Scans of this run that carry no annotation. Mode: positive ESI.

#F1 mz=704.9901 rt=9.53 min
107.0682 9% / 108.0859 22% / 117.0903 13% / 139.1126 9% / 177.1654 8% / 203.0548 16% / 213.1077 9% / 268.1152 10% / 283.2633 12% / 291.2263 12% / 351.2104 9% / 375.1956 8% / 416.8791 9% / 449.8276 9% / 525.3466 11% / 538.1856 10% / 563.3616 12% / 611.4362 13% / 611.9030 9% / 625.4358 9% / 701.1486 12% / 701.4090 12% / 701.4874 17% / 701.7715 9% / 702.1661 10% / 702.4603 12% / 703.0544 9% / 704.9880 100%

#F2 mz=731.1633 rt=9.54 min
166.1255 8% / 167.0820 9% / 233.2752 7% / 277.1783 10% / 299.8678 8% / 311.1963 9% / 321.1919 10% / 362.2365 7% / 368.3228 9% / 380.3902 7% / 393.0063 8% / 452.6548 7% / 496.4359 8% / 604.4061 12% / 653.9675 8% / 700.8590 8% / 704.5056 8% / 708.4665 8% / 726.9950 18% / 727.4984 17% / 727.5634 12% / 728.0142 13% / 728.5150 25% / 728.5854 17% / 728.8193 10% / 729.5256 32% / 729.5977 24% / 731.1609 100%

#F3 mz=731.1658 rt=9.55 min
101.0785 7% / 103.1021 7% / 117.0948 7% / 185.0133 8% / 187.1291 7% / 235.9088 7% / 267.1230 8% / 272.1812 8% / 308.9585 6% / 315.8813 7% / 389.2495 6% / 397.2548 6% / 445.2917 11% / 566.8461 7% / 582.3802 7% / 686.4459 7% / 704.9960 7% / 715.7414 8% / 727.5005 31% / 727.6124 9% / 728.0121 27% / 728.1864 9% / 728.5373 10% / 729.5239 14% / 729.5886 23% / 731.1588 100%

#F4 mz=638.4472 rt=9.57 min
99.1149 6% / 137.0078 5% / 177.1676 6% / 199.0883 6% / 217.1044 14% / 219.1249 6% / 228.1416 8% / 248.1618 7% / 249.2008 7% / 251.1797 12% / 267.1788 6% / 283.2610 21% / 287.1830 5% / 308.0868 6% / 308.2629 10% / 329.2173 5% / 465.0133 6% / 473.0397 8% / 491.3988 5% / 549.8738 6% / 584.7032 7% / 621.4440 7% / 634.9417 6% / 635.2813 5% / 635.4159 11% / 636.4346 8% / 636.9172 7% / 638.4464 100%

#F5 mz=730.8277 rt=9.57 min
81.0684 12% / 128.0909 11% / 146.1117 12% / 209.1320 19% / 217.1059 12% / 256.0229 11% / 273.1851 13% / 279.0969 13% / 302.7013 13% / 326.7304 18% / 394.9221 14% / 395.2640 13% / 400.9929 13% / 449.3180 12% / 472.4170 12% / 479.2383 12% / 497.2993 15% / 587.3412 11% / 642.4704 20% / 660.9511 12% / 691.7034 12% / 726.4887 16% / 727.0001 58% / 727.5002 31% / 727.5400 38% / 728.5422 14% / 729.1790 16% / 730.8257 100%

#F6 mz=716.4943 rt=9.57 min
101.0719 10% / 115.0747 11% / 133.0837 11% / 166.1254 11% / 175.1391 11% / 185.1091 10% / 196.1399 9% / 205.1427 11% / 206.1385 33% / 215.1479 16% / 231.1692 9% / 233.1769 12% / 252.1691 10% / 297.7161 15% / 365.7503 11% / 402.2772 9% / 403.2064 12% / 505.3252 16% / 570.0425 10% / 601.4349 9% / 616.4336 9% / 683.0198 12% / 692.9288 10% / 713.5291 20% / 714.5269 20% / 714.5891 12% / 714.9385 11% / 716.4872 100%

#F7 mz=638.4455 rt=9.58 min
81.0304 4% / 133.0852 4% / 163.1517 4% / 174.9882 4% / 190.0439 5% / 221.1330 6% / 283.2678 8% / 285.2682 5% / 306.1219 5% / 329.2438 4% / 349.2612 5% / 372.2904 4% / 378.9636 4% / 388.2562 4% / 400.2563 4% / 460.2947 6% / 467.0074 5% / 589.0206 5% / 620.5965 4% / 623.6108 5% / 634.9055 7% / 635.2918 5% / 635.4129 4% / 635.5059 6% / 636.3640 4% / 636.4399 12% / 636.6752 5% / 638.4505 100%

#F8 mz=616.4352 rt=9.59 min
182.9770 27% / 185.9477 32% / 191.9585 29% / 227.9235 41% / 228.9745 28% / 229.9220 28% / 244.9261 37% / 245.9347 63% / 246.9251 29% / 247.9301 68% / 250.9320 30% / 267.9429 58% / 269.9352 39% / 270.9262 30% / 287.9512 63% / 289.9503 29% / 306.9399 29% / 309.3196 28% / 311.9431 32% / 329.9595 30% / 351.9537 52% / 373.9641 30% / 393.9696 56% / 413.9776 51% / 455.9911 92% / 539.9992 100% / 558.0222 29% / 613.5061 41%

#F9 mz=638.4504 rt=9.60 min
89.0548 4% / 101.0642 5% / 145.1023 5% / 187.1474 5% / 188.1203 6% / 209.0813 4% / 279.1903 4% / 283.2709 4% / 284.2812 4% / 302.2056 6% / 308.2578 5% / 317.1729 5% / 325.2223 6% / 359.1411 5% / 391.2848 4% / 395.2230 4% / 407.2725 4% / 408.3668 5% / 468.2189 4% / 551.2700 6% / 572.9573 5% / 595.3198 5% / 613.1567 6% / 635.3871 4% / 635.4598 16% / 635.5163 13% / 636.4670 6% / 638.4442 100%

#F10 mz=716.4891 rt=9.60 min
101.0961 15% / 108.0836 9% / 117.1015 10% / 137.1054 16% / 176.7939 9% / 186.1273 9% / 191.0082 9% / 215.1415 10% / 229.9074 12% / 235.1375 11% / 249.1263 10% / 259.8099 13% / 283.1908 10% / 293.7237 14% / 307.9500 9% / 313.2366 9% / 322.2142 10% / 341.9305 14% / 358.2607 13% / 397.3327 11% / 403.2941 9% / 447.2919 12% / 488.9954 10% / 647.4133 9% / 680.4480 12% / 682.9827 11% / 712.9956 12% / 716.4893 100%

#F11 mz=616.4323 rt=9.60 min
185.9489 13% / 221.9199 11% / 228.9224 16% / 245.9334 21% / 247.9327 13% / 248.9250 15% / 267.9381 18% / 272.9425 16% / 289.9981 18% / 290.9221 17% / 307.9485 11% / 309.3229 13% / 311.9447 15% / 329.9579 19% / 331.9610 24% / 349.9674 35% / 351.9576 22% / 365.1992 13% / 393.9707 13% / 413.9753 13% / 455.9865 40% / 457.9818 14% / 475.9972 29% / 477.9842 29% / 540.0099 57% / 558.0209 14% / 613.4792 21% / 616.4293 100%

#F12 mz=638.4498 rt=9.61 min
117.0920 5% / 211.0956 5% / 225.0404 5% / 234.1615 5% / 242.8701 5% / 268.2676 5% / 283.2659 13% / 284.2699 8% / 302.9290 5% / 303.0017 4% / 304.9822 4% / 308.2649 5% / 371.2553 5% / 391.2929 5% / 410.9927 5% / 438.7884 5% / 442.3383 5% / 481.9627 5% / 526.7556 6% / 541.3935 5% / 621.5870 6% / 634.9194 9% / 635.4319 15% / 635.4675 15% / 636.4077 5% / 636.4563 11% / 636.6600 8% / 638.4481 100%

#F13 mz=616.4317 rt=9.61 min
146.0011 25% / 227.9256 48% / 243.9401 43% / 245.9357 83% / 246.9229 44% / 247.9323 38% / 248.9295 25% / 252.9256 25% / 254.9244 25% / 274.9319 25% / 283.2664 20% / 287.9513 34% / 289.9474 50% / 291.9408 34% / 292.9224 26% / 329.9558 44% / 331.9416 28% / 369.2297 21% / 371.9697 21% / 393.9705 39% / 411.3582 33% / 413.9799 22% / 414.0927 21% / 455.9836 21% / 457.9738 24% / 540.0052 100% / 558.0121 58% / 616.4384 96%

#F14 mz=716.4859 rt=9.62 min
87.0468 11% / 108.0851 11% / 137.1084 16% / 166.1259 19% / 187.1354 10% / 199.1332 10% / 237.1538 10% / 247.8351 11% / 258.1688 11% / 266.1791 10% / 283.2045 11% / 301.2046 13% / 336.2113 11% / 379.0127 10% / 423.7780 12% / 447.2718 10% / 512.6785 13% / 521.3284 11% / 525.3411 10% / 625.8652 10% / 650.4098 11% / 665.9154 10% / 713.3205 13% / 713.4637 10% / 713.5170 15% / 714.5641 10% / 714.8394 10% / 716.4850 100%

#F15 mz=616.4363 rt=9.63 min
212.9120 12% / 232.9122 9% / 245.9334 28% / 247.9366 15% / 248.9168 10% / 265.9436 9% / 267.9411 11% / 268.9295 11% / 269.9381 9% / 283.2644 9% / 290.9165 10% / 291.9467 9% / 310.9337 8% / 311.9416 9% / 329.9645 18% / 331.0122 8% / 331.9550 14% / 349.9655 18% / 351.9569 9% / 353.9524 11% / 413.9777 9% / 415.9705 9% / 475.9947 18% / 477.9824 22% / 540.0080 22% / 558.0055 22% / 614.4306 8% / 616.4341 100%

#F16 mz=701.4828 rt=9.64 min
187.0944 9% / 214.1412 9% / 215.1591 9% / 216.0203 12% / 233.1776 12% / 291.2128 22% / 317.8940 11% / 327.2576 9% / 337.1909 11% / 364.3580 10% / 367.1892 11% / 374.7613 9% / 392.2386 13% / 421.3043 10% / 442.2607 10% / 443.2959 10% / 489.3457 11% / 519.1518 11% / 594.7602 20% / 628.6393 9% / 648.7431 11% / 693.4733 9% / 694.1318 11% / 698.1522 22% / 699.3262 11% / 699.5100 25% / 699.7157 9% / 701.4740 100%

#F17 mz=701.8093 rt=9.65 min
89.0546 11% / 117.0937 24% / 146.1153 9% / 157.1021 20% / 166.1252 8% / 186.1228 11% / 215.1595 8% / 231.1649 9% / 232.1669 10% / 247.1598 9% / 267.1774 8% / 301.2053 9% / 305.1673 8% / 305.8733 8% / 310.2755 8% / 392.2788 9% / 505.3485 10% / 506.2533 13% / 533.8495 9% / 570.8787 14% / 576.9959 9% / 616.4312 17% / 633.5340 10% / 692.2964 10% / 698.9837 9% / 699.4967 9% / 699.5746 17% / 701.8179 100%

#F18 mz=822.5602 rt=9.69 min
101.0907 14% / 158.0984 16% / 159.1040 13% / 251.1213 11% / 256.2244 15% / 273.1755 17% / 274.1050 19% / 305.8735 14% / 308.8257 14% / 353.0332 16% / 355.2788 11% / 364.2477 12% / 453.1832 14% / 483.0525 14% / 496.8364 15% / 636.9140 11% / 645.1072 15% / 663.4398 12% / 671.4417 11% / 765.1708 20% / 765.8574 11% / 766.4918 12% / 818.5359 14% / 818.6329 12% / 819.0959 15% / 819.5767 18% / 819.9486 14% / 822.5714 100%

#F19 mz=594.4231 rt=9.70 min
80.9481 10% / 101.0597 9% / 146.1090 7% / 183.0632 8% / 204.1545 9% / 213.0497 6% / 253.1343 10% / 256.9182 8% / 261.1278 8% / 283.2881 6% / 295.1505 8% / 299.2204 9% / 309.3215 11% / 310.3026 10% / 325.0224 8% / 331.1805 6% / 359.0319 6% / 367.3285 7% / 399.8360 9% / 400.4025 8% / 519.3054 6% / 548.4246 7% / 555.0157 8% / 591.3930 11% / 591.5992 14% / 592.3959 13% / 592.6046 7% / 594.4169 100%

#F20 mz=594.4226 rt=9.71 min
90.9736 4% / 125.1367 5% / 238.1152 5% / 257.0766 5% / 267.1559 6% / 281.3120 5% / 282.2747 8% / 285.2952 5% / 310.3145 9% / 313.2356 5% / 316.1503 6% / 325.1622 6% / 329.1615 7% / 340.8942 5% / 344.1783 4% / 351.1797 4% / 447.9124 5% / 460.9992 5% / 496.1732 5% / 568.9032 5% / 578.3516 6% / 591.3798 5% / 591.5685 8% / 591.6257 9% / 591.9474 6% / 592.4429 5% / 592.6085 6% / 594.4235 100%

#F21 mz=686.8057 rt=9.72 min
97.0633 7% / 99.0808 7% / 117.0884 17% / 157.1072 7% / 159.1116 7% / 175.1294 10% / 195.8043 9% / 200.1417 9% / 215.1414 7% / 266.1695 8% / 302.7041 8% / 325.2148 16% / 352.2477 7% / 380.7463 8% / 388.2607 7% / 424.3201 8% / 482.3834 7% / 523.1620 7% / 530.3437 7% / 606.8900 9% / 625.1161 10% / 682.9716 9% / 683.4785 12% / 683.5496 11% / 684.4785 8% / 684.5203 14% / 685.2746 8% / 686.8026 100%

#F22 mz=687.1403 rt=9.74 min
99.0738 12% / 117.0899 7% / 172.0743 8% / 195.1476 8% / 208.1378 9% / 215.1457 8% / 235.1589 8% / 249.1109 7% / 286.8573 9% / 349.1958 10% / 361.2175 7% / 371.2421 7% / 380.7375 9% / 403.2422 12% / 409.7657 14% / 438.2816 9% / 458.7693 8% / 519.2952 7% / 521.2365 7% / 582.3774 8% / 668.3925 8% / 683.5605 25% / 684.5489 10% / 685.4351 35% / 685.5222 10% / 685.5679 10% / 685.6124 8% / 687.1382 100%

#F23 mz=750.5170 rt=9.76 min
87.0408 7% / 173.0852 7% / 224.0905 9% / 265.1376 7% / 289.1953 9% / 311.2908 7% / 313.2049 9% / 361.2652 7% / 366.2317 8% / 369.0794 7% / 380.9636 10% / 438.2794 7% / 505.3203 8% / 555.3469 9% / 576.8803 9% / 585.4200 9% / 604.3969 7% / 605.4138 7% / 638.4362 7% / 664.4314 16% / 680.4968 11% / 707.3783 10% / 731.1976 8% / 746.6871 10% / 747.5496 24% / 748.5863 7% / 748.8504 15% / 750.5085 100%

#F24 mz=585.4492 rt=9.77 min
79.0540 5% / 82.9430 5% / 132.9937 5% / 139.0769 5% / 142.1022 7% / 190.9026 10% / 212.0709 4% / 213.0975 4% / 222.1217 4% / 249.1103 4% / 250.1652 4% / 250.9896 4% / 270.0104 4% / 285.1782 4% / 323.1301 4% / 365.3515 7% / 390.2918 5% / 409.1520 4% / 409.3867 4% / 418.8957 4% / 419.3340 5% / 432.7414 4% / 475.9999 5% / 542.2039 4% / 582.3748 4% / 582.7005 6% / 583.4290 7% / 585.4451 100%

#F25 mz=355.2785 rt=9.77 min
129.0537 5% / 145.0255 4% / 151.0766 5% / 169.0490 4% / 204.9614 4% / 233.1465 4% / 255.0863 3% / 289.1394 4% / 290.1484 4% / 326.8740 4% / 332.8761 4% / 353.2949 6% / 353.3512 7% / 355.2814 100%

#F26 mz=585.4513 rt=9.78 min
80.9433 2% / 125.1108 3% / 152.0761 2% / 156.0953 2% / 217.1042 2% / 235.0611 2% / 235.0870 2% / 248.8615 3% / 253.1025 2% / 257.1881 2% / 274.9251 2% / 283.2595 3% / 304.1504 2% / 309.0713 2% / 310.3082 2% / 371.9557 3% / 417.1514 1% / 422.9496 1% / 423.1846 2% / 471.9248 2% / 554.1754 2% / 563.5517 4% / 564.5436 2% / 583.2684 2% / 583.3282 2% / 583.4124 3% / 583.5991 3% / 585.4492 100%

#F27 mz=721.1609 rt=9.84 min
108.0866 8% / 109.0623 10% / 124.0753 7% / 133.0857 9% / 237.2190 12% / 295.1380 7% / 305.8747 11% / 333.2022 7% / 353.2296 8% / 368.7870 9% / 398.2681 9% / 447.2746 11% / 455.9748 9% / 494.5217 8% / 503.3152 8% / 539.2869 11% / 570.0536 8% / 574.4211 8% / 663.4478 9% / 670.9509 8% / 683.4456 7% / 691.9579 8% / 701.4755 10% / 717.4759 19% / 718.4870 9% / 719.5047 12% / 719.5679 9% / 721.1562 100%

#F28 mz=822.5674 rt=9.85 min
117.0898 8% / 147.1230 9% / 152.0704 9% / 184.0329 8% / 233.1768 9% / 272.8487 12% / 295.8549 9% / 370.2324 10% / 385.2513 12% / 389.2505 13% / 409.2675 12% / 421.2466 8% / 573.3660 8% / 601.4753 9% / 628.7379 12% / 668.1517 9% / 731.5887 8% / 740.1516 8% / 745.9449 9% / 765.5219 14% / 778.9199 10% / 795.0303 8% / 795.5682 8% / 819.1675 8% / 819.3198 8% / 819.5312 9% / 820.5781 11% / 822.5732 100%

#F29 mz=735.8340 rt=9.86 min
81.0339 15% / 87.0463 9% / 159.1407 9% / 175.0851 9% / 273.1842 8% / 293.2003 10% / 409.7815 15% / 431.9661 8% / 432.2434 9% / 454.9637 12% / 467.3069 11% / 512.6960 9% / 641.4625 12% / 686.8093 12% / 695.3528 10% / 706.1354 9% / 720.2257 9% / 732.4259 10% / 732.5167 9% / 732.9893 11% / 733.0496 10% / 733.2424 10% / 733.5062 32% / 733.7446 11% / 733.8389 14% / 734.0093 14% / 734.1741 10% / 735.8331 100%

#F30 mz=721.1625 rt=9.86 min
83.0871 10% / 114.0680 8% / 115.0725 8% / 137.1083 10% / 175.1286 9% / 185.1176 12% / 206.1360 9% / 239.0916 8% / 273.1973 9% / 284.1131 9% / 307.9628 8% / 308.0309 9% / 344.9033 14% / 389.7741 8% / 437.4305 8% / 439.2893 9% / 458.2967 11% / 471.3432 8% / 487.3225 12% / 537.3192 9% / 670.4474 9% / 686.7459 9% / 702.9283 10% / 717.4833 11% / 718.5708 9% / 718.9788 13% / 719.4781 9% / 721.1625 100%

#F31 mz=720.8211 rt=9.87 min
130.0991 11% / 157.1055 16% / 194.9917 10% / 215.1415 8% / 217.1116 9% / 226.0465 8% / 247.8364 13% / 264.1819 15% / 266.1896 11% / 282.1837 15% / 293.6961 12% / 307.7077 14% / 311.2892 8% / 336.9739 10% / 345.2307 11% / 363.9160 9% / 378.9230 10% / 409.3587 10% / 427.2487 10% / 430.2836 8% / 576.4179 9% / 667.9680 8% / 704.6898 9% / 717.5242 13% / 717.6739 10% / 718.5217 33% / 719.2277 12% / 720.8207 100%

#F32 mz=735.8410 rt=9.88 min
124.9374 9% / 146.0962 10% / 162.9971 9% / 197.1505 14% / 254.1304 13% / 268.9970 9% / 271.1562 9% / 273.1896 10% / 283.0832 9% / 293.8658 12% / 331.2148 9% / 339.2534 9% / 420.2892 9% / 424.2728 18% / 466.3101 10% / 484.3992 10% / 490.3210 11% / 573.3022 10% / 630.5721 9% / 657.8975 16% / 723.9974 10% / 732.5067 9% / 732.9689 9% / 733.2364 9% / 733.5115 18% / 733.8379 9% / 734.0001 12% / 735.8309 100%

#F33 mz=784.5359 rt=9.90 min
157.1193 8% / 265.1913 9% / 311.2981 7% / 330.9907 12% / 349.1695 9% / 371.2498 13% / 380.2189 9% / 393.6657 10% / 423.3700 8% / 449.8415 7% / 483.3167 7% / 561.5576 7% / 579.3172 8% / 613.2849 7% / 615.4802 7% / 619.3909 8% / 620.0403 7% / 694.2640 7% / 730.4908 7% / 738.7719 7% / 772.4493 7% / 781.5182 8% / 781.6073 11% / 781.6564 9% / 782.2862 7% / 782.4489 7% / 782.6008 8% / 784.5406 100%

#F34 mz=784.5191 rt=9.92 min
125.0836 73% / 145.1182 47% / 161.1171 47% / 175.1328 82% / 310.1826 55% / 311.3130 53% / 383.8882 47% / 388.3172 47% / 390.3064 45% / 403.2247 45% / 436.2155 47% / 440.3099 49% / 496.3309 53% / 526.3327 86% / 617.3906 47% / 644.4217 53% / 706.1439 49% / 721.3655 47% / 757.0018 56% / 777.0018 71% / 780.5280 100% / 781.8809 55% / 782.2065 45% / 782.5087 75% / 782.5505 73% / 782.6060 75% / 782.8028 66% / 782.8624 100%

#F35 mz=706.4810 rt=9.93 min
115.9641 8% / 153.1263 7% / 157.1059 14% / 175.1355 16% / 190.9085 11% / 195.0657 7% / 203.0546 14% / 203.1275 7% / 205.0836 6% / 215.1435 8% / 222.9733 7% / 251.1176 6% / 273.1873 7% / 288.0260 7% / 309.1760 7% / 311.8940 7% / 331.2115 9% / 360.7506 9% / 421.3358 7% / 429.8775 7% / 504.3327 8% / 536.9704 10% / 554.3616 7% / 581.2842 6% / 663.4364 7% / 703.4990 12% / 704.4781 13% / 706.4890 100%

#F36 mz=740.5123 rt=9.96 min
133.0991 8% / 175.1323 6% / 257.1697 8% / 259.1132 11% / 302.7109 7% / 307.7111 8% / 312.2969 11% / 331.2251 7% / 351.0042 7% / 364.2454 8% / 405.0273 8% / 407.9276 6% / 417.2906 10% / 431.2754 6% / 441.2032 6% / 455.3032 7% / 501.8275 7% / 530.8168 7% / 629.2378 11% / 734.2560 7% / 736.4935 9% / 736.6985 6% / 736.8427 34% / 737.3749 10% / 738.5037 49% / 738.5409 33% / 738.7595 60% / 740.5132 100%

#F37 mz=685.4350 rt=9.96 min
125.0173 9% / 137.0590 8% / 181.0649 7% / 196.1144 8% / 208.0654 10% / 211.0919 8% / 250.1547 8% / 251.1338 7% / 261.2501 12% / 325.2268 9% / 331.2130 9% / 342.2154 9% / 363.1951 10% / 366.9977 7% / 391.3386 8% / 401.2383 10% / 439.2171 7% / 444.1859 8% / 485.8305 11% / 500.2766 10% / 510.3199 8% / 569.9308 9% / 618.0381 8% / 681.5775 10% / 681.9581 8% / 682.4879 10% / 683.5311 11% / 685.4388 100%

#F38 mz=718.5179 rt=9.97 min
85.1040 53% / 247.0798 51% / 273.1800 51% / 311.2913 91% / 327.2448 60% / 373.4070 80% / 382.9204 58% / 409.7672 56% / 440.9734 62% / 463.3491 100% / 489.3373 51% / 551.3328 82% / 551.8965 62% / 552.0410 51% / 575.5406 56% / 583.8961 64% / 639.4688 87% / 663.4327 67% / 665.4311 64% / 677.4545 67% / 683.9550 76% / 696.1622 82% / 700.9651 89% / 715.0387 82% / 715.4831 58% / 715.6196 87% / 715.8176 56% / 716.1454 64%

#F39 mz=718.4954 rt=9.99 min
127.1481 6% / 166.1287 8% / 197.1173 13% / 215.1401 8% / 226.1600 10% / 273.0425 6% / 289.0332 7% / 337.2361 10% / 361.2172 7% / 363.9224 8% / 413.2831 8% / 439.2203 7% / 441.2269 7% / 497.3285 12% / 551.3195 9% / 621.4880 7% / 647.4831 7% / 651.8878 8% / 663.4489 12% / 677.9598 9% / 678.4407 9% / 697.5506 6% / 713.8437 9% / 715.6003 18% / 716.0416 9% / 716.5623 13% / 716.9817 8% / 718.5032 100%

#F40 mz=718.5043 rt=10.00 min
87.0428 15% / 166.1281 14% / 213.1012 21% / 243.1647 15% / 252.0552 13% / 295.1963 14% / 322.2145 13% / 327.1517 14% / 353.2538 18% / 381.2339 14% / 395.0206 16% / 439.2062 12% / 455.2951 18% / 467.8098 16% / 495.2593 21% / 498.3731 15% / 527.4214 12% / 551.3160 12% / 574.8893 17% / 607.3950 15% / 663.4542 20% / 666.4117 13% / 715.3500 13% / 716.4448 13% / 716.5150 27% / 716.5926 15% / 716.9670 15% / 718.5057 100%

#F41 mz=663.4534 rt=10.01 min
110.0720 6% / 162.1010 5% / 175.1332 5% / 206.0427 5% / 239.0816 5% / 249.1667 6% / 280.9712 5% / 326.9226 5% / 327.0782 14% / 383.1398 18% / 383.2276 5% / 395.0390 5% / 397.2856 5% / 420.9415 7% / 439.2021 20% / 495.1433 7% / 495.2619 25% / 496.2656 11% / 497.2716 6% / 551.3279 26% / 552.3392 12% / 553.3282 6% / 607.3892 26% / 608.3920 15% / 647.8328 5% / 660.7916 6% / 661.4865 8% / 663.4572 100%

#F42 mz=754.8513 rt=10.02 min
89.0582 25% / 163.1039 27% / 173.0757 25% / 197.0792 23% / 294.1352 23% / 296.8476 31% / 317.2115 35% / 351.2121 24% / 362.2593 24% / 426.2904 38% / 471.3179 33% / 471.3713 40% / 496.8262 24% / 503.4088 24% / 525.3562 23% / 532.7165 25% / 585.4936 25% / 598.4053 29% / 667.9636 31% / 674.4692 23% / 685.4293 100% / 747.8201 25% / 751.4840 26% / 751.5240 33% / 752.4910 25% / 753.0455 28% / 753.1586 26% / 753.3420 26%

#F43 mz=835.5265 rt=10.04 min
81.0299 4% / 159.1262 3% / 168.0865 4% / 173.0784 100% / 174.0807 13% / 175.0819 3% / 203.0665 3% / 207.0769 3% / 302.2058 3% / 305.8734 5% / 314.2177 4% / 411.2345 4% / 433.0540 6% / 455.2571 3% / 467.3256 3% / 582.3848 3% / 596.3686 3% / 685.4322 5% / 719.0051 5% / 728.5323 3% / 790.9689 3% / 831.5547 5% / 831.8981 3% / 832.8855 5% / 833.2232 12% / 833.5724 10% / 833.8928 5% / 835.5269 3%

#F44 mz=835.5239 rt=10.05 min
117.0906 3% / 154.9670 3% / 173.0777 100% / 174.0872 3% / 225.0810 3% / 233.1778 3% / 273.1826 3% / 323.8930 3% / 445.9847 3% / 467.0124 4% / 486.7119 3% / 487.0779 3% / 547.3632 3% / 621.4148 2% / 649.4109 2% / 663.4919 3% / 685.4371 6% / 699.4542 3% / 756.9992 3% / 773.1458 3% / 786.0488 2% / 831.9095 5% / 832.5736 6% / 832.8900 8% / 833.2322 11% / 833.4719 3% / 833.5554 11% / 833.8970 10%

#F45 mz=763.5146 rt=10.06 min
101.0726 100% / 102.1277 5% / 217.0833 5% / 218.1248 4% / 230.1608 4% / 251.1426 4% / 290.1432 5% / 290.7493 5% / 310.2027 4% / 365.7326 4% / 389.2553 5% / 456.1895 5% / 467.3100 5% / 482.3228 5% / 545.3810 5% / 547.3561 4% / 561.3362 6% / 598.8991 6% / 663.4490 5% / 677.4341 4% / 706.1300 8% / 706.4886 14% / 706.8259 7% / 760.0618 5% / 760.6637 5% / 761.5602 6% / 761.8850 4% / 763.5101 5%

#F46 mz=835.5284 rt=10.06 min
117.0945 3% / 173.0789 100% / 174.0851 8% / 213.1172 4% / 243.1566 5% / 273.1995 3% / 305.2035 4% / 324.8792 3% / 438.2813 4% / 540.8629 3% / 622.4338 3% / 685.4417 4% / 687.9586 3% / 696.9819 3% / 745.5081 5% / 751.4771 3% / 754.8739 3% / 784.5127 5% / 811.5461 3% / 815.5593 4% / 822.2264 3% / 831.5705 3% / 832.8979 13% / 833.2267 16% / 833.2816 4% / 833.5737 8% / 833.6550 3% / 833.9002 6%

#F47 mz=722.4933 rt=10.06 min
327.0714 2% / 383.1360 3% / 439.2027 6% / 495.2634 12% / 496.2695 6% / 551.3341 8% / 607.3933 5% / 608.3844 3% / 663.4529 16% / 664.4573 8% / 665.4579 2% / 685.4379 100% / 686.4407 26% / 703.4414 2% / 718.5044 3% / 719.0136 5% / 719.5049 2% / 720.8212 7%

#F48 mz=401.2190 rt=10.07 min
113.0739 3% / 115.9670 5% / 149.9844 4% / 150.0014 3% / 161.9704 2% / 191.1420 4% / 233.1517 3% / 265.9657 2% / 269.9308 2% / 282.2810 4% / 335.1489 3% / 352.6823 18% / 353.1784 8% / 353.6810 9% / 354.1713 3% / 356.0199 3% / 361.1894 3% / 368.0053 7% / 369.0078 4% / 375.9487 3% / 377.9654 3% / 378.0032 14% / 381.2157 3% / 387.0063 3% / 388.0044 3% / 390.0094 3% / 390.2259 4% / 399.3072 100%

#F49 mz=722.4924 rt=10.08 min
327.0819 3% / 380.7447 2% / 383.1388 3% / 439.2041 7% / 495.2637 7% / 496.2696 4% / 551.3349 7% / 552.3398 3% / 607.3900 7% / 608.3755 2% / 663.4483 8% / 664.4532 7% / 685.4363 100% / 686.4374 29% / 719.0021 4% / 720.0057 3% / 720.8262 7%

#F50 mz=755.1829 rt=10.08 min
81.0305 8% / 99.0828 10% / 100.0834 9% / 201.1080 8% / 203.0492 8% / 281.8506 10% / 293.1677 9% / 315.8799 15% / 327.0829 10% / 327.3439 10% / 335.2212 18% / 361.7388 9% / 417.1760 9% / 477.2010 11% / 524.3433 9% / 563.2722 10% / 621.4851 8% / 663.4482 11% / 685.3126 9% / 685.4353 39% / 686.4435 16% / 696.5135 10% / 706.4830 10% / 719.0140 14% / 753.2067 18% / 753.2619 11% / 753.4839 23% / 755.1819 100%

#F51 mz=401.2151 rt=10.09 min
92.9812 3% / 115.9627 3% / 135.9703 3% / 220.0472 3% / 243.0747 3% / 244.9146 3% / 262.0492 3% / 263.1709 3% / 265.1227 4% / 271.1089 4% / 278.0995 4% / 307.2285 3% / 318.0914 4% / 347.1023 3% / 352.6793 14% / 353.1738 3% / 358.9957 4% / 361.6949 4% / 367.9983 6% / 368.2295 4% / 378.2568 5% / 387.0099 4% / 389.7093 4% / 390.1721 3% / 391.2144 4% / 395.8841 3% / 399.3081 100% / 401.2178 3%
